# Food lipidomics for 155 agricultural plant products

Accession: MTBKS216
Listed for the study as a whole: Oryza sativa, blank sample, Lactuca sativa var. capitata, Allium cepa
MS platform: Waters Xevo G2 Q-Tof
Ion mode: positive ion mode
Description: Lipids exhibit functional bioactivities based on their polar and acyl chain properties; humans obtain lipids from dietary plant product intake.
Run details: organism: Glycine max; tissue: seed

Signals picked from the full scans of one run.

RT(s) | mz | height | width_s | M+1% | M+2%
259 | 209.117 | 7.5e2 | 15 | - | -
259 | 260.148 | 6.5e2 | 16 | - | -
261 | 1006.716 | 2.3e3 | 12 | - | -
261 | 170.129 | 2.0e3 | 189 | - | -
261 | 695.595 | 1.9e3 | 17 | - | -
261 | 958.701 | 1.3e3 | 19 | - | -
261 | 444.410 | 1.3e3 | 22 | - | -
261 | 982.725 | 8.3e2 | 12 | - | -
263 | 936.744 | 3.4e3 | 14 | - | -
263 | 195.133 | 6.2e2 | 15 | - | -
265 | 682.588 | 1.4e3 | 14 | - | -
265 | 711.465 | 9.4e2 | 21 | - | -
265 | 151.095 | 7.7e2 | 62 | - | -
265 | 557.462 | 6.8e2 | 12 | - | -
265 | 696.475 | 6.3e2 | 18 | - | -
267 | 688.490 | 3.5e3 | 72 | 61 | -
267 | 657.577 | 1.6e3 | 18 | - | -
267 | 695.462 | 1.5e3 | 38 | - | -
267 | 975.754 | 1.3e3 | 14 | 97 | -
267 | 588.510 | 9.6e2 | 8 | - | -
267 | 710.477 | 9.4e2 | 14 | - | -
267 | 889.695 | 7.8e2 | 12 | - | -
267 | 660.521 | 6.3e2 | 20 | - | -
269 | 653.464 | 7.8e2 | 12 | - | -
269 | 975.738 | 6.2e2 | 24 | - | -
271 | 1016.713 | 1.0e3 | 16 | - | -
271 | 1033.760 | 7.3e2 | 10 | - | -
271 | 239.125 | 7.0e2 | 16 | - | -
273 | 963.690 | 2.4e3 | 12 | - | -
273 | 982.699 | 1.5e3 | 10 | - | -
273 | 211.132 | 1.3e3 | 18 | - | -
273 | 193.147 | 8.2e2 | 26 | - | -
273 | 696.466 | 7.0e2 | 32 | - | -
275 | 719.460 | 2.2e3 | 22 | - | -
275 | 169.086 | 1.7e3 | 85 | - | -
275 | 960.756 | 1.6e3 | 12 | - | -
275 | 420.319 | 1.1e3 | 20 | - | -
275 | 1017.741 | 1.1e3 | 16 | - | -
275 | 910.711 | 8.6e2 | 18 | - | -
275 | 157.086 | 8.5e2 | 20 | - | -
275 | 171.144 | 8.3e2 | 6 | - | -
275 | 978.765 | 8.3e2 | 22 | - | -
275 | 399.350 | 7.8e2 | 26 | - | -
275 | 195.138 | 5.8e2 | 26 | - | -
277 | 680.577 | 3.0e3 | 14 | 43 | -
277 | 637.533 | 1.6e3 | 12 | - | -
277 | 978.743 | 1.3e3 | 14 | - | -
277 | 719.449 | 1.3e3 | 20 | 71 | -
277 | 686.534 | 7.4e2 | 36 | - | -
277 | 260.143 | 7.2e2 | 12 | - | -
279 | 938.760 | 3.3e3 | 14 | - | -
279 | 619.558 | 2.1e3 | 10 | - | -
279 | 976.752 | 1.8e3 | 16 | - | -
279 | 261.221 | 1.8e3 | 10 | - | -
279 | 188.958 | 1.5e3 | 47 | - | -
279 | 985.765 | 1.4e3 | 14 | - | -
279 | 977.778 | 1.2e3 | 16 | - | -
279 | 965.795 | 1.2e3 | 18 | - | -
279 | 201.113 | 7.1e2 | 39 | - | -
279 | 209.121 | 5.8e2 | 14 | - | -
281 | 694.556 | 2.1e3 | 18 | - | -
281 | 782.553 | 1.0e3 | 12 | - | -
283 | 938.711 | 2.3e3 | 16 | - | -
283 | 871.672 | 1.1e3 | 22 | - | -
283 | 121.127 | 8.3e2 | 23 | - | -
285 | 956.698 | 2.4e3 | 10 | - | -
285 | 917.707 | 1.2e3 | 14 | - | -
285 | 129.103 | 1.1e3 | 54 | - | -
285 | 1018.740 | 1.0e3 | 10 | - | -
285 | 1019.763 | 6.0e2 | 18 | - | -
287 | 921.741 | 2.6e3 | 16 | - | -
287 | 916.715 | 2.6e3 | 17 | - | -
287 | 748.602 | 2.5e3 | 10 | - | -
287 | 703.564 | 2.1e3 | 8 | 41 | -
287 | 956.723 | 2.0e3 | 24 | - | -
287 | 619.521 | 1.7e3 | 8 | - | -
287 | 695.589 | 1.2e3 | 10 | - | -
287 | 885.706 | 8.8e2 | 10 | - | -
287 | 710.478 | 8.3e2 | 14 | - | -
289 | 656.560 | 3.0e3 | 17 | - | -
289 | 762.614 | 2.0e3 | 14 | - | -
289 | 939.693 | 8.9e2 | 17 | - | -
289 | 213.116 | 6.8e2 | 24 | - | -
289 | 682.566 | 5.5e2 | 12 | - | -
291 | 870.689 | 1.7e3 | 8 | - | -
291 | 711.459 | 8.2e2 | 27 | - | -
291 | 260.149 | 7.8e2 | 23 | - | -
291 | 167.107 | 5.8e2 | 12 | - | -
293 | 584.504 | 3.5e3 | 10 | - | -
293 | 965.664 | 1.0e3 | 14 | - | -
293 | 985.752 | 8.6e2 | 15 | - | -
293 | 758.556 | 7.3e2 | 19 | - | -
293 | 699.491 | 6.9e2 | 17 | - | -
293 | 255.124 | 5.7e2 | 19 | - | -
295 | 607.575 | 3.0e3 | 6 | - | -
295 | 947.681 | 2.3e3 | 15 | 90 | -
295 | 600.478 | 2.1e3 | 14 | - | -
295 | 279.155 | 1.3e3 | 8 | - | -
295 | 427.377 | 1.1e3 | 65 | - | -
295 | 420.326 | 8.4e2 | 25 | - | -
295 | 784.594 | 6.5e2 | 21 | - | -
297 | 656.583 | 3.6e3 | 8 | - | -
297 | 657.574 | 1.8e3 | 12 | - | -
299 | 279.231 | 3.2e3 | 8 | - | -
299 | 722.588 | 1.1e3 | 17 | - | -
299 | 710.467 | 8.4e2 | 23 | - | -
302 | 704.577 | 2.8e3 | 13 | - | -
302 | 335.261 | 1.6e3 | 9 | - | -
302 | 251.186 | 1.3e3 | 38 | - | -
304 | 750.623 | 3.4e3 | 11 | 43 | -
304 | 637.719 | 2.7e3 | 9 | - | -
304 | 705.578 | 2.5e3 | 11 | 36 | -
304 | 937.749 | 1.4e3 | 25 | - | -
304 | 887.702 | 8.2e2 | 19 | - | -
304 | 890.690 | 5.7e2 | 21 | - | -
306 | 724.410 | 3.3e3 | 11 | - | -
306 | 936.731 | 1.9e3 | 17 | - | -
306 | 339.288 | 1.5e3 | 11 | - | -
306 | 718.521 | 1.4e3 | 31 | - | -
306 | 692.582 | 6.2e2 | 13 | - | -
308 | 949.736 | 2.5e3 | 25 | - | -
308 | 832.667 | 1.8e3 | 6 | - | -
308 | 170.132 | 1.7e3 | 31 | - | -
308 | 149.027 | 1.3e3 | 10 | - | -
308 | 872.694 | 1.1e3 | 13 | - | -
308 | 171.150 | 1.0e3 | 35 | - | -
308 | 719.535 | 9.0e2 | 19 | - | -
308 | 205.087 | 6.0e2 | 13 | - | -
310 | 549.488 | 3.4e3 | 6 | - | -
310 | 956.755 | 2.6e3 | 10 | - | -
310 | 894.717 | 2.6e3 | 10 | - | -
310 | 969.776 | 1.8e3 | 6 | - | -
310 | 695.460 | 1.3e3 | 21 | - | -
310 | 251.182 | 9.5e2 | 28 | - | -
310 | 183.105 | 7.3e2 | 21 | - | -
312 | 985.768 | 2.9e3 | 8 | 45 | -
312 | 934.726 | 2.9e3 | 15 | - | -
312 | 183.102 | 1.5e3 | 17 | - | -
312 | 195.123 | 8.6e2 | 17 | - | -
314 | 949.694 | 2.7e3 | 30 | - | -
314 | 263.236 | 1.8e3 | 15 | - | -
314 | 633.465 | 1.3e3 | 9 | - | -
314 | 908.691 | 9.9e2 | 19 | - | -
316 | 960.771 | 3.3e3 | 13 | - | -
316 | 692.505 | 2.9e3 | 13 | - | -
316 | 699.407 | 2.7e3 | 11 | - | -
316 | 726.619 | 2.7e3 | 11 | - | -
316 | 936.743 | 2.1e3 | 13 | - | -
316 | 908.709 | 1.6e3 | 19 | - | -
319 | 701.406 | 3.7e3 | 11 | - | -
319 | 987.787 | 3.0e3 | 17 | 95 | -
319 | 850.654 | 1.5e3 | 9 | - | -
319 | 844.597 | 8.0e2 | 15 | - | -
319 | 1035.639 | 7.3e2 | 9 | - | -
321 | 891.708 | 3.5e3 | 15 | 50 | -
321 | 962.767 | 2.6e3 | 29 | - | -
321 | 967.771 | 1.8e3 | 11 | - | -
321 | 899.687 | 1.5e3 | 9 | - | -
321 | 888.724 | 7.6e2 | 13 | - | -
323 | 916.716 | 2.4e3 | 25 | - | -
323 | 967.713 | 1.9e3 | 15 | - | -
323 | 909.715 | 1.9e3 | 30 | - | -
323 | 689.487 | 1.3e3 | 44 | - | -
325 | 706.597 | 2.9e3 | 10 | - | -
325 | 171.147 | 1.5e3 | 12 | - | -
325 | 637.322 | 1.3e3 | 8 | - | -
327 | 846.688 | 1.1e3 | 9 | - | -
327 | 914.742 | 9.9e2 | 17 | - | -
327 | 964.694 | 8.5e2 | 10 | - | -
327 | 427.386 | 8.1e2 | 15 | - | -
329 | 945.665 | 1.4e3 | 15 | - | -
329 | 190.959 | 1.3e3 | 101 | - | -
329 | 887.714 | 1.2e3 | 13 | - | -
329 | 924.549 | 9.4e2 | 15 | - | -
329 | 980.748 | 9.0e2 | 13 | - | -
329 | 420.318 | 8.4e2 | 49 | - | -
329 | 399.354 | 7.5e2 | 15 | - | -
329 | 950.702 | 6.6e2 | 8 | - | -
331 | 936.763 | 2.6e3 | 19 | - | -
331 | 392.283 | 2.4e3 | 38 | - | -
331 | 279.158 | 1.8e3 | 31 | - | -
331 | 814.650 | 1.2e3 | 9 | - | -
331 | 693.511 | 1.1e3 | 32 | - | -
331 | 889.685 | 8.3e2 | 17 | - | -
331 | 213.113 | 5.8e2 | 19 | - | -
333 | 965.771 | 3.2e3 | 17 | - | -
333 | 938.730 | 1.5e3 | 11 | - | -
333 | 227.128 | 1.3e3 | 17 | - | -
333 | 973.777 | 1.1e3 | 15 | - | -
333 | 883.696 | 9.5e2 | 21 | - | -
333 | 952.787 | 8.3e2 | 23 | - | -
335 | 874.709 | 2.2e3 | 15 | - | -
335 | 972.779 | 1.5e3 | 19 | 52 | -
335 | 867.702 | 1.4e3 | 9 | - | -
335 | 656.589 | 1.3e3 | 11 | - | -
335 | 885.713 | 1.3e3 | 19 | - | -
335 | 673.482 | 1.2e3 | 29 | 58 | -
335 | 444.399 | 6.5e2 | 33 | - | -
337 | 826.665 | 3.1e3 | 11 | - | -
337 | 963.776 | 2.8e3 | 21 | 79 | -
337 | 989.810 | 2.4e3 | 10 | 79 | -
337 | 891.724 | 1.1e3 | 17 | - | -
339 | 633.485 | 3.0e3 | 8 | - | -
339 | 943.754 | 2.9e3 | 15 | - | -
339 | 692.519 | 2.8e3 | 29 | - | -
339 | 910.742 | 1.6e3 | 11 | 73 | -
339 | 913.749 | 8.2e2 | 17 | - | -
341 | 1025.728 | 2.6e3 | 9 | - | -
341 | 864.674 | 8.0e2 | 11 | - | -
343 | 876.720 | 3.2e3 | 15 | - | -
343 | 915.744 | 1.6e3 | 9 | - | -
343 | 599.505 | 1.5e3 | 34 | - | -
343 | 1042.815 | 9.4e2 | 17 | - | -
346 | 697.484 | 1.6e3 | 23 | 47 | -
346 | 914.728 | 1.6e3 | 17 | - | -
346 | 709.606 | 1.4e3 | 19 | - | -
346 | 892.718 | 1.2e3 | 19 | - | -
346 | 427.372 | 1.1e3 | 13 | - | -
346 | 1057.830 | 5.6e2 | 17 | - | -
348 | 717.521 | 2.6e3 | 21 | - | -
348 | 947.668 | 2.5e3 | 25 | - | -
348 | 688.483 | 2.4e3 | 17 | - | -
348 | 337.271 | 2.1e3 | 9 | - | -
348 | 986.786 | 1.9e3 | 11 | - | -
348 | 927.600 | 1.6e3 | 21 | - | -
348 | 279.156 | 1.6e3 | 19 | - | -
348 | 917.727 | 1.3e3 | 9 | - | -
348 | 673.478 | 1.2e3 | 57 | 49 | -
348 | 623.555 | 1.2e3 | 11 | - | -
348 | 808.667 | 9.5e2 | 15 | - | -
350 | 974.796 | 2.4e3 | 15 | 73 | -
350 | 882.684 | 1.8e3 | 9 | - | -
350 | 667.600 | 1.6e3 | 8 | - | -
350 | 910.712 | 8.8e2 | 44 | - | -
350 | 966.785 | 7.7e2 | 23 | - | -
350 | 879.716 | 6.3e2 | 15 | - | -
352 | 1000.730 | 3.2e3 | 8 | - | -
352 | 965.798 | 1.5e3 | 29 | - | -
352 | 1036.798 | 1.2e3 | 13 | - | -
352 | 188.958 | 1.1e3 | 32 | - | -
352 | 888.725 | 1.0e3 | 23 | - | -
352 | 720.530 | 6.9e2 | 15 | - | -
354 | 630.540 | 3.0e3 | 8 | - | -
354 | 627.572 | 2.6e3 | 13 | 33 | -
354 | 934.732 | 2.4e3 | 13 | - | -
354 | 928.926 | 1.1e3 | 11 | - | -
354 | 986.818 | 7.7e2 | 11 | - | -
356 | 949.683 | 3.6e3 | 17 | 94 | -
356 | 1044.835 | 1.4e3 | 11 | - | -
356 | 930.602 | 1.1e3 | 13 | 51 | -
359 | 692.513 | 3.5e3 | 59 | 41 | -
359 | 149.931 | 1.7e3 | 78 | - | -
359 | 872.636 | 1.1e3 | 34 | - | -
359 | 183.103 | 9.5e2 | 40 | - | -
359 | 1003.797 | 8.5e2 | 9 | - | -
359 | 983.786 | 8.2e2 | 19 | - | -
359 | 991.837 | 6.2e2 | 15 | - | -
361 | 867.696 | 3.3e3 | 6 | - | -
361 | 989.817 | 2.7e3 | 11 | - | -
361 | 849.654 | 2.5e3 | 9 | 65 | -
361 | 923.675 | 2.2e3 | 15 | - | -
361 | 804.670 | 1.7e3 | 15 | 51 | -
361 | 188.962 | 1.4e3 | 15 | - | -
361 | 1018.823 | 1.4e3 | 11 | - | -
361 | 695.463 | 1.4e3 | 21 | - | -
361 | 890.730 | 1.0e3 | 27 | - | -
361 | 991.798 | 1.0e3 | 11 | - | -
361 | 169.088 | 9.0e2 | 57 | - | -
363 | 916.750 | 3.2e3 | 21 | 52 | -
363 | 717.524 | 3.1e3 | 37 | - | -
363 | 882.711 | 1.6e3 | 17 | 70 | -
365 | 919.746 | 3.5e3 | 15 | - | -
365 | 988.781 | 2.4e3 | 25 | - | -
365 | 988.822 | 2.2e3 | 17 | - | -
365 | 718.553 | 1.7e3 | 21 | - | -
365 | 195.124 | 1.2e3 | 27 | - | -
365 | 992.743 | 8.5e2 | 13 | - | -
365 | 1015.803 | 5.4e2 | 19 | - | -
367 | 976.810 | 2.8e3 | 19 | 48 | -
367 | 923.762 | 1.3e3 | 13 | - | -
367 | 914.678 | 1.1e3 | 10 | - | -
367 | 960.781 | 9.2e2 | 19 | - | -
367 | 211.133 | 8.6e2 | 63 | - | -
369 | 918.768 | 2.7e3 | 36 | - | -
369 | 925.687 | 2.6e3 | 11 | - | -
369 | 427.378 | 1.3e3 | 38 | - | -
369 | 1009.781 | 1.2e3 | 25 | 67 | -
369 | 889.676 | 1.2e3 | 17 | - | -
369 | 169.085 | 8.3e2 | 29 | - | -
369 | 123.080 | 6.6e2 | 11 | - | -
371 | 869.712 | 3.6e3 | 9 | - | -
371 | 792.659 | 2.6e3 | 13 | - | -
371 | 719.530 | 1.6e3 | 31 | - | -
371 | 974.818 | 1.5e3 | 15 | - | -
371 | 251.185 | 1.3e3 | 34 | - | -
371 | 940.797 | 1.1e3 | 11 | - | -
371 | 1020.837 | 9.5e2 | 17 | - | -
371 | 129.102 | 9.2e2 | 55 | - | -
371 | 689.500 | 8.0e2 | 19 | - | -
371 | 984.805 | 7.0e2 | 23 | - | -
371 | 699.495 | 5.4e2 | 33 | - | -
373 | 713.493 | 2.2e3 | 27 | - | -
373 | 1004.803 | 1.7e3 | 11 | - | -
373 | 898.712 | 1.4e3 | 17 | - | -
373 | 959.809 | 1.4e3 | 31 | - | -
373 | 919.793 | 1.1e3 | 23 | - | -
375 | 895.732 | 2.7e3 | 31 | - | -
375 | 392.284 | 2.2e3 | 23 | - | -
375 | 719.538 | 2.0e3 | 17 | - | -
375 | 399.343 | 8.8e2 | 13 | - | -
375 | 260.148 | 8.1e2 | 23 | - | -
377 | 678.600 | 1.1e3 | 9 | - | -
377 | 669.611 | 7.9e2 | 15 | - | -
379 | 947.779 | 3.1e3 | 36 | - | -
379 | 957.789 | 2.3e3 | 42 | - | -
379 | 954.817 | 2.2e3 | 13 | - | -
379 | 966.801 | 2.1e3 | 25 | - | -
379 | 228.195 | 1.2e3 | 11 | - | -
381 | 931.663 | 3.7e3 | 13 | 89 | -
381 | 631.562 | 3.4e3 | 10 | - | -
381 | 957.775 | 3.2e3 | 13 | - | -
381 | 1028.796 | 1.4e3 | 17 | - | -
381 | 171.147 | 1.0e3 | 25 | - | -
383 | 974.804 | 3.7e3 | 17 | - | -
383 | 945.782 | 2.7e3 | 13 | - | -
383 | 894.724 | 2.5e3 | 11 | - | -
383 | 922.717 | 2.5e3 | 11 | 62 | -
383 | 980.788 | 2.4e3 | 9 | 76 | -
383 | 849.695 | 2.3e3 | 9 | - | -
383 | 990.816 | 2.2e3 | 15 | 78 | -
383 | 892.737 | 1.8e3 | 19 | 64 | -
383 | 994.800 | 1.2e3 | 13 | - | -
383 | 910.460 | 1.2e3 | 15 | - | -
383 | 911.910 | 1.1e3 | 13 | - | -
386 | 910.567 | 2.7e3 | 13 | - | -
386 | 1040.846 | 1.2e3 | 15 | 81 | -
386 | 1012.799 | 8.5e2 | 29 | - | -
386 | 634.545 | 7.2e2 | 27 | - | -
388 | 972.791 | 3.3e3 | 13 | - | -
388 | 935.718 | 2.2e3 | 13 | - | -
388 | 947.805 | 2.0e3 | 12 | - | -
388 | 944.778 | 1.5e3 | 17 | - | -
388 | 190.957 | 1.1e3 | 53 | - | -
388 | 420.316 | 9.0e2 | 15 | - | -
390 | 712.484 | 3.3e3 | 53 | - | -
390 | 900.747 | 2.3e3 | 17 | - | -
390 | 939.745 | 1.4e3 | 17 | - | -
390 | 979.830 | 1.1e3 | 19 | - | -
392 | 984.798 | 1.8e3 | 27 | - | -
392 | 903.733 | 1.8e3 | 17 | - | -
392 | 228.197 | 1.7e3 | 13 | - | -
392 | 149.023 | 1.6e3 | 48 | - | -
392 | 688.476 | 1.5e3 | 17 | - | -
392 | 695.460 | 1.1e3 | 10 | - | -
392 | 227.127 | 9.8e2 | 61 | - | -
392 | 969.770 | 6.7e2 | 21 | - | -
392 | 151.097 | 6.2e2 | 90 | - | -
394 | 891.700 | 3.6e3 | 13 | 38 | -
394 | 922.747 | 2.4e3 | 42 | - | -
394 | 1002.819 | 1.2e3 | 30 | 43 | -
394 | 887.646 | 1.2e3 | 15 | - | -
394 | 979.752 | 9.3e2 | 17 | - | -
394 | 1030.792 | 7.9e2 | 31 | - | -
396 | 936.757 | 3.4e3 | 11 | - | -
396 | 937.745 | 3.1e3 | 44 | - | -
396 | 912.964 | 1.9e3 | 19 | - | -
396 | 1009.794 | 1.8e3 | 15 | - | -
396 | 942.788 | 1.5e3 | 13 | - | -
396 | 625.577 | 1.5e3 | 8 | - | -
396 | 978.790 | 1.2e3 | 9 | - | -
396 | 1039.833 | 7.6e2 | 8 | - | -
398 | 880.708 | 2.6e3 | 11 | - | -
398 | 871.722 | 1.4e3 | 21 | - | -
398 | 1003.631 | 1.3e3 | 11 | 77 | -
398 | 912.426 | 1.1e3 | 17 | - | -
398 | 575.489 | 5.4e2 | 11 | - | -
401 | 933.684 | 3.5e3 | 13 | 72 | -
401 | 982.802 | 2.9e3 | 13 | - | -
401 | 941.796 | 2.9e3 | 15 | - | -
401 | 913.911 | 2.8e3 | 15 | - | -
401 | 1029.846 | 2.7e3 | 17 | - | -
401 | 392.289 | 1.5e3 | 51 | - | -
401 | 907.674 | 9.9e2 | 17 | - | -
401 | 992.781 | 6.1e2 | 17 | - | -
401 | 693.512 | 6.1e2 | 21 | - | -
403 | 848.729 | 1.6e3 | 15 | - | -
403 | 1043.855 | 1.4e3 | 11 | - | -
405 | 718.526 | 3.0e3 | 30 | - | -
405 | 392.285 | 2.3e3 | 34 | - | -
405 | 719.540 | 1.4e3 | 38 | - | -
405 | 1001.813 | 1.3e3 | 15 | - | -
405 | 968.785 | 1.3e3 | 21 | - | -
405 | 986.801 | 1.1e3 | 23 | - | -
405 | 970.773 | 6.9e2 | 13 | - | -
407 | 959.797 | 2.9e3 | 21 | - | -
407 | 170.129 | 1.8e3 | 101 | - | -
407 | 279.158 | 1.5e3 | 51 | - | -
407 | 1198.959 | 1.1e3 | 13 | - | -
407 | 227.136 | 5.7e2 | 17 | - | -
407 | 686.606 | 5.5e2 | 8 | - | -
